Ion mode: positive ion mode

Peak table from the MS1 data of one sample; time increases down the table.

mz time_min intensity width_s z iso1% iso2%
85.041 9.12 2.0e5 20 - - -
768.120 9.12 1.7e5 12 - - -
75.031 9.12 1.5e5 4 - - -
130.042 9.15 3.4e5 22 - - -
131.007 9.15 2.6e5 16 - - -
349.074 9.17 3.3e5 22 - - -
223.048 9.17 1.4e5 18 - - -
85.052 9.19 4.1e5 16 - - -
114.091 9.19 2.9e5 37 - - -
332.561 9.22 4.8e5 10 2 37 -
323.094 9.22 4.6e5 22 - - -
95.013 9.22 4.5e5 6 - - -
73.790 9.22 2.8e5 15 - - -
101.071 9.22 2.2e5 19 - - -
155.043 9.22 1.8e5 10 - - -
130.066 9.24 3.3e5 13 - - -
148.093 9.24 3.1e5 18 - - -
85.028 9.24 2.7e5 13 - - -
131.086 9.24 2.5e5 16 - - -
374.130 9.24 2.3e5 10 - - -
847.134 9.24 2.0e5 10 - - -
73.788 9.24 1.7e5 13 - - -
84.042 9.24 1.5e5 13 - - -
542.068 9.24 1.5e5 16 - - -
138.056 9.24 1.3e5 13 - - -
313.142 9.24 1.2e5 25 - - -
72.081 9.24 8.4e4 32 - - -
130.062 9.27 3.9e5 18 - - -
280.102 9.27 1.6e5 22 - - -
437.092 9.27 1.6e5 15 - - -
410.073 9.27 1.5e5 22 - - -
131.058 9.27 1.4e5 15 - - -
176.066 9.29 4.0e5 16 - - -
266.086 9.29 3.7e5 15 - - -
361.182 9.29 2.2e5 12 - - -
171.040 9.29 2.1e5 19 - - -
113.023 9.29 2.0e5 10 - - -
97.028 9.29 1.3e5 19 - - -
111.055 9.29 8.2e4 22 - - -
215.066 9.32 3.5e5 16 - - -
492.114 9.32 3.4e5 13 - - -
243.097 9.32 2.9e5 13 - - -
228.090 9.32 2.7e5 25 - - -
483.109 9.32 2.7e5 9 - - -
413.037 9.32 2.0e5 15 - - -
115.050 9.32 1.9e5 44 - - -
133.020 9.32 1.9e5 13 - - -
133.054 9.32 1.7e5 10 - - -
199.180 9.32 1.4e5 32 - - -
232.081 9.32 1.4e5 23 - - -
88.058 9.32 1.1e5 12 - - -
323.119 9.32 1.0e5 10 - - -
351.055 9.32 1.0e5 10 - - -
119.045 9.32 8.4e4 13 - - -
157.061 9.34 3.1e5 16 - - -
268.102 9.34 2.8e5 22 - - -
323.144 9.34 1.7e5 13 - - -
417.068 9.34 1.6e5 16 - - -
132.102 9.34 1.4e5 22 - - -
172.116 9.34 1.3e5 16 - - -
751.060 9.34 1.2e5 9 - - -
391.047 9.34 1.1e5 13 - - -
197.056 9.34 1.1e5 13 - - -
178.123 9.34 9.9e4 20 - - -
262.091 9.34 8.3e4 12 - - -
102.128 9.36 3.1e5 12 - - -
395.027 9.36 2.3e5 15 - - -
276.040 9.36 1.7e5 13 - - -
473.119 9.36 1.6e5 10 - - -
100.076 9.36 1.6e5 19 - - -
419.109 9.36 1.5e5 16 - - -
190.035 9.36 1.5e5 13 - - -
306.081 9.36 1.3e5 13 - - -
554.115 9.36 1.2e5 10 - - -
143.045 9.36 1.2e5 17 - - -
220.081 9.36 1.2e5 9 - - -
114.055 9.36 1.1e5 12 - - -
73.028 9.36 6.7e4 16 - - -
278.086 9.39 3.0e5 22 - - -
130.091 9.39 3.0e5 12 - - -
567.053 9.39 2.9e5 22 - - -
272.043 9.39 2.6e5 17 - - -
231.097 9.39 2.5e5 20 - - -
276.071 9.39 2.3e5 12 - - -
225.071 9.39 1.5e5 17 - - -
474.116 9.39 1.5e5 7 - - -
245.065 9.39 1.5e5 19 - - -
393.081 9.39 1.4e5 15 - - -
185.092 9.39 1.3e5 19 - - -
259.092 9.39 1.2e5 12 - - -
140.034 9.39 1.2e5 13 - - -
190.107 9.39 1.2e5 20 - - -
177.063 9.39 9.1e4 9 - - -
333.086 9.39 8.6e4 9 - - -
163.071 9.39 8.5e4 9 - - -
316.063 9.39 7.5e4 9 - - -
86.060 9.41 5.0e5 13 - - -
87.044 9.41 4.5e5 13 - - -
742.092 9.41 3.4e5 13 - - -
321.092 9.41 3.2e5 15 - - -
101.060 9.41 3.1e5 10 - - -
218.066 9.41 2.9e5 17 - - -
593.041 9.41 2.2e5 9 - - -
240.047 9.41 2.2e5 12 - - -
666.130 9.41 2.0e5 10 - - -
575.030 9.41 1.7e5 13 - - -
370.097 9.41 1.7e5 13 - - -
230.027 9.41 1.6e5 15 - - -
155.045 9.41 1.2e5 6 - - -
212.089 9.41 1.2e5 16 - - -
456.060 9.41 1.2e5 7 - - -
247.092 9.41 1.1e5 16 - - -
399.033 9.41 9.5e4 13 - - -
397.038 9.41 7.6e4 6 - - -
371.037 9.41 7.3e4 7 - - -
232.042 9.44 5.1e5 19 - - -
213.048 9.44 3.7e5 13 - - -
339.102 9.44 3.6e5 12 - - -
284.028 9.44 3.6e5 20 - - -
159.029 9.44 3.3e5 16 - - -
173.056 9.44 2.6e5 20 - - -
85.028 9.44 2.3e5 12 - - -
375.052 9.44 2.1e5 16 - - -
113.023 9.44 2.1e5 9 - - -
588.085 9.44 2.1e5 17 - - -
431.059 9.44 2.1e5 9 - - -
156.029 9.44 1.7e5 26 - - -
738.132 9.44 1.7e5 13 - - -
214.032 9.44 1.7e5 15 - - -
342.103 9.44 1.7e5 10 - - -
223.092 9.44 1.7e5 19 - - -
128.034 9.44 1.6e5 13 - - -
408.093 9.44 1.5e5 13 - - -
111.008 9.44 1.5e5 17 - - -
277.102 9.44 1.4e5 15 - - -
389.010 9.44 1.4e5 10 - - -
208.045 9.44 1.3e5 17 - - -
386.092 9.44 1.3e5 10 - - -
570.074 9.44 1.1e5 12 - - -
440.120 9.44 1.1e5 6 - - -
267.118 9.44 9.7e4 12 - - -
266.123 9.44 9.1e4 12 - - -
566.060 9.44 8.9e4 9 - - -
416.067 9.46 4.8e5 12 - - -
385.054 9.46 4.0e5 9 - - -
372.044 9.46 3.2e5 12 - - -
206.066 9.46 3.1e5 20 - - -
461.016 9.46 2.6e5 15 - - -
217.082 9.46 2.1e5 12 - - -
398.016 9.46 2.1e5 19 - - -
295.113 9.46 2.0e5 16 - - -
379.102 9.46 2.0e5 9 - - -
176.055 9.46 1.9e5 16 - - -
315.011 9.46 1.5e5 23 - - -
181.083 9.46 1.2e5 9 - - -
559.056 9.46 1.2e5 9 - - -
366.083 9.46 1.2e5 15 - - -
146.045 9.46 1.1e5 16 - - -
292.972 9.46 1.1e5 10 - - -
248.076 9.46 1.1e5 16 - - -
144.029 9.46 1.1e5 10 - - -
292.113 9.46 1.0e5 15 - - -
81.045 9.46 9.7e4 10 - - -
208.093 9.46 8.5e4 9 - - -
442.099 9.46 8.4e4 12 - - -
127.039 9.46 7.1e4 7 - - -
375.040 9.49 5.1e5 23 1 37 -
551.072 9.49 4.6e5 17 1 43 -
368.098 9.49 3.7e5 13 - - -
312.091 9.49 3.3e5 22 - - -
134.045 9.49 3.0e5 10 - - -
426.104 9.49 2.6e5 12 - - -
294.081 9.49 2.3e5 15 - - -
364.055 9.49 1.9e5 13 - - -
324.091 9.49 1.7e5 16 - - -
368.049 9.49 1.2e5 12 - - -
189.050 9.49 1.2e5 15 - - -
74.060 9.49 1.1e5 31 - - -
88.112 9.51 4.2e5 12 - - -
252.071 9.51 4.0e5 9 - - -
144.066 9.51 3.2e5 16 - - -
290.097 9.51 2.6e5 9 - - -
281.061 9.51 2.2e5 22 - - -
210.097 9.51 1.7e5 10 - - -
387.139 9.51 1.5e5 9 - - -
117.066 9.51 1.5e5 9 - - -
435.092 9.51 1.4e5 6 - - -
391.097 9.51 1.4e5 6 - - -
433.330 9.51 1.0e5 19 - - -
326.108 9.51 8.9e4 7 - - -
166.097 9.51 8.7e4 12 - - -
126.055 9.51 7.1e4 10 - - -
83.060 9.53 5.0e5 54 - - -
250.092 9.53 3.9e5 18 - - -
291.063 9.53 3.4e5 9 - - -
77.021 9.53 2.8e5 12 - - -
142.032 9.53 2.7e5 7 - - -
245.058 9.53 2.6e5 10 - - -
198.052 9.53 2.3e5 9 - - -
92.046 9.53 2.3e5 9 - - -
290.080 9.53 1.8e5 10 - - -
400.081 9.53 1.8e5 7 - - -
290.067 9.53 1.8e5 6 - - -
173.092 9.53 1.3e5 10 - - -
234.076 9.53 1.3e5 9 - - -
157.080 9.53 1.2e5 17 - - -
245.076 9.53 1.2e5 13 - - -
232.093 9.53 1.0e5 16 - - -
116.016 9.53 1.0e5 6 - - -
160.060 9.53 9.7e4 13 - - -
668.140 9.56 3.9e5 7 - - -
396.093 9.56 2.5e5 10 - - -
391.018 9.56 1.9e5 22 - - -
267.097 9.56 1.7e5 13 - - -
275.087 9.56 1.2e5 22 - - -
194.117 9.56 1.1e5 12 - - -
138.055 9.56 8.2e4 13 - - -
507.113 9.58 3.8e5 9 - - -
298.096 9.58 2.6e5 16 - - -
238.045 9.58 2.1e5 7 - - -
175.071 9.58 1.6e5 7 - - -
425.043 9.58 1.6e5 18 - - -
130.056 9.61 3.9e5 12 - - -
637.155 9.61 3.5e5 7 - - -
519.178 9.61 2.8e5 15 - - -
172.060 9.61 2.6e5 16 - - -
366.143 9.61 2.2e5 16 - - -
86.096 9.61 1.5e5 6 - - -
244.165 9.61 1.5e5 31 - - -
75.031 9.61 1.4e5 18 - - -
165.113 9.61 1.4e5 15 - - -
130.011 9.63 4.8e5 16 - - -
85.028 9.63 3.7e5 15 - - -
414.104 9.63 2.9e5 47 - - -
338.119 9.63 2.1e5 7 - - -
80.049 9.63 1.7e5 19 - - -
245.112 9.66 1.3e5 15 - - -
130.036 9.66 1.2e5 10 - - -
130.089 9.68 4.3e5 12 - - -
368.090 9.68 3.8e5 15 - - -
153.071 9.68 2.2e5 13 - - -
184.336 9.68 1.9e5 16 - - -
71.072 9.68 1.5e5 10 - - -
227.102 9.68 1.5e5 23 - - -
420.071 9.68 1.3e5 16 - - -
85.041 9.68 9.0e4 13 - - -
86.096 9.70 4.9e5 9 - - -
184.057 9.70 4.1e5 12 - - -
195.123 9.70 2.0e5 25 - - -
566.104 9.70 1.7e5 13 - - -
367.094 9.70 1.6e5 12 - - -
399.130 9.70 1.6e5 16 - - -
80.973 9.73 2.7e5 9 - - -
183.810 9.73 2.0e5 18 - - -
317.082 9.73 1.9e5 10 - - -
89.055 9.73 1.7e5 15 - - -
146.165 9.73 1.6e5 22 - - -
573.138 9.73 1.4e5 9 - - -
113.107 9.73 1.1e5 25 - - -
125.071 9.75 3.2e5 198 - - -
550.205 9.75 2.3e5 10 - - -
263.054 9.75 1.9e5 21 - - -
230.140 9.75 1.5e5 234 - - -
107.065 9.75 1.4e5 19 - - -
378.123 9.75 1.2e5 12 - - -
81.045 9.75 1.0e5 24 - - -
71.073 9.78 2.5e5 12 - - -
353.107 9.78 2.3e5 13 - - -
166.062 9.78 1.5e5 10 - - -
166.026 9.78 1.5e5 10 - - -
86.096 9.80 4.4e5 15 - - -
242.126 9.80 4.4e5 18 - - -
184.053 9.80 3.4e5 22 - - -
184.048 9.80 3.3e5 12 - - -
264.047 9.80 1.7e5 19 - - -
551.157 9.80 1.6e5 12 - - -
536.165 9.80 1.5e5 27 - - -
224.128 9.83 1.5e5 235 - - -
446.067 9.83 1.3e5 18 - - -
150.128 9.83 1.1e5 16 - - -
284.032 9.85 8.5e4 9 - - -
264.054 9.88 9.2e4 15 - - -
90.055 9.88 8.9e4 97 - - -
128.143 9.88 8.6e4 22 - - -
336.139 9.90 1.9e5 9 - - -
400.050 9.90 1.6e5 7 - - -
386.054 9.90 1.5e5 9 - - -
307.063 9.90 1.1e5 12 - - -
132.102 9.90 6.8e4 73 - - -
309.226 9.90 6.3e4 30 - - -
664.115 9.90 5.7e4 10 - - -
138.052 9.90 5.4e4 7 - - -
88.039 9.93 2.1e5 12 - - -
178.123 9.93 1.8e5 46 - - -
561.134 9.93 1.4e5 7 - - -
345.105 9.93 1.3e5 16 - - -
236.102 9.93 1.2e5 15 - - -
184.030 9.93 7.4e4 13 - - -
177.087 9.93 7.4e4 10 - - -
84.046 9.93 6.8e4 9 - - -
114.055 9.93 6.7e4 108 - - -
155.107 9.93 6.6e4 40 - - -
167.082 9.93 6.4e4 10 - - -
184.005 9.95 3.7e5 16 - - -
92.046 9.95 1.6e5 10 - - -
363.075 9.95 1.3e5 12 - - -
216.985 9.95 1.3e5 21 - - -
170.096 9.95 1.2e5 508 - - -
116.034 9.95 1.2e5 13 - - -
572.064 9.95 1.2e5 10 - - -
171.138 9.95 1.1e5 24 - - -
217.107 9.95 8.7e4 75 - - -
220.082 9.95 8.4e4 18 - - -
271.103 9.95 8.3e4 22 - - -
121.045 9.95 8.1e4 6 - - -
80.049 9.95 6.3e4 10 - - -
248.170 9.95 4.8e4 43 - - -
364.072 9.97 3.4e5 13 - - -
280.102 9.97 2.1e5 27 - - -
574.027 9.97 6.3e4 6 - - -
162.022 9.97 5.2e4 34 - - -
500.073 9.97 5.2e4 10 - - -
189.196 10.00 2.8e5 81 - - -
306.058 10.00 2.2e5 9 - - -
416.053 10.00 1.4e5 16 - - -
244.190 10.00 1.1e5 501 - - -
234.097 10.00 1.1e5 16 - - -
357.038 10.00 9.3e4 12 - - -
552.046 10.00 8.2e4 9 - - -
237.169 10.00 7.1e4 36 - - -
159.186 10.00 5.4e4 25 - - -
437.091 10.00 4.2e4 21 - - -
367.016 10.02 5.0e5 10 - - -
140.011 10.02 4.6e5 12 - - -
353.020 10.02 2.3e5 10 - - -
375.001 10.02 2.0e5 12 - - -
388.997 10.02 1.6e5 15 - - -
561.012 10.02 1.6e5 9 - - -
214.047 10.02 1.6e5 9 - - -
311.068 10.02 1.4e5 9 - - -
390.961 10.02 1.3e5 7 - - -
189.051 10.02 1.2e5 24 - - -
346.070 10.02 1.1e5 10 - - -
210.977 10.02 1.0e5 9 - - -
155.010 10.02 8.8e4 13 - - -
540.994 10.02 8.0e4 7 - - -
352.023 10.02 7.8e4 6 - - -
322.089 10.02 6.5e4 10 - - -
562.975 10.02 6.3e4 9 - - -
143.082 10.02 6.0e4 100 - - -
178.159 10.02 5.3e4 145 - - -
550.084 10.02 4.9e4 10 - - -
120.102 10.02 4.8e4 34 - - -
250.998 10.05 2.7e5 16 - - -
190.047 10.05 2.1e5 12 - - -
264.107 10.05 1.2e5 12 - - -
130.159 10.05 8.9e4 124 - - -
405.000 10.05 8.8e4 10 - - -
166.097 10.05 7.5e4 244 - - -
393.290 10.05 7.0e4 319 - - -
194.066 10.05 6.3e4 63 - - -
207.124 10.05 6.2e4 25 - - -
72.044 10.05 6.2e4 22 - - -
214.071 10.05 6.1e4 13 - - -
228.232 10.05 6.1e4 194 - - -
608.036 10.05 6.1e4 13 - - -
228.090 10.05 5.7e4 22 - - -
183.809 10.05 5.5e4 15 - - -
321.092 10.05 5.0e4 31 - - -
336.103 10.05 4.5e4 21 - - -
184.008 10.07 3.8e5 19 - - -
600.050 10.07 2.2e5 10 - - -
611.102 10.07 1.8e5 13 - - -
490.111 10.07 1.7e5 10 1 49 -
450.117 10.07 1.5e5 13 - - -
166.064 10.07 9.9e4 13 - - -
136.112 10.07 8.5e4 18 - - -
181.083 10.07 7.6e4 16 - - -
218.079 10.07 7.0e4 9 - - -
232.081 10.07 6.9e4 30 - - -
161.165 10.07 6.8e4 37 - - -
143.045 10.07 5.2e4 60 - - -
166.014 10.07 4.9e4 19 - - -
362.071 10.07 4.9e4 13 - - -
141.066 10.07 4.4e4 73 - - -
450.004 10.07 4.0e4 15 - - -
489.114 10.10 3.3e5 12 - - -
622.031 10.10 2.0e5 13 - - -
194.118 10.10 1.7e5 188 - - -
165.114 10.10 1.2e5 191 - - -
184.093 10.10 1.2e5 15 - - -
232.093 10.10 1.1e5 31 - - -
290.268 10.10 1.1e5 45 - - -
491.032 10.10 9.3e4 18 - - -
310.113 10.10 7.2e4 16 - - -
624.024 10.10 6.9e4 10 - - -
338.084 10.10 6.8e4 10 - - -
301.052 10.10 6.7e4 19 - - -
261.060 10.10 6.5e4 15 - - -
193.143 10.10 6.2e4 251 - - -
